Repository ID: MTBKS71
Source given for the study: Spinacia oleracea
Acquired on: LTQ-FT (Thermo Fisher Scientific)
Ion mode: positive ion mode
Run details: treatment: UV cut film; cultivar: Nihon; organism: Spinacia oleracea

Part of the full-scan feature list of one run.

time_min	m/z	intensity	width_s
17.75	614.312	1.6e4	15
17.78	386.203	1.6e4	7
17.78	614.271	1.4e4	9
17.78	691.052	1.3e4	16
17.78	552.846	1.2e4	9
17.78	502.589	8.7e3	11
17.85	552.886	1.2e4	13
17.87	541.282	1.2e4	49
17.87	473.202	8.7e3	7
17.91	1095.479	1.5e4	6
17.91	614.301	1.3e4	9
17.91	394.915	1.1e4	25
17.91	1095.879	8.4e3	7
17.94	1095.679	1.7e4	7
17.94	1095.277	1.5e4	7
17.94	550.178	1.2e4	7
18.00	791.044	2.3e4	7
18.00	691.060	1.3e4	18
18.03	1135.323	1.3e4	7
18.03	552.848	1.0e4	11
18.03	502.593	8.6e3	19
18.03	921.400	8.5e3	17
18.06	691.038	1.4e4	7
18.06	236.184	1.4e4	22
18.06	614.259	1.4e4	6
18.06	552.833	1.2e4	13
18.06	642.223	9.8e3	6
18.06	425.261	8.6e3	9
18.09	691.049	1.2e4	15
18.09	789.765	1.0e4	17
18.15	614.280	1.3e4	20
18.15	1124.685	9.1e3	64
18.18	288.135	2.0e4	9
18.21	645.251	2.8e4	9
18.25	502.604	1.0e4	19
18.28	691.081	1.5e4	17
18.28	614.303	1.3e4	11
18.28	552.872	1.1e4	19
18.28	921.429	8.8e3	17
18.28	777.540	8.1e3	7
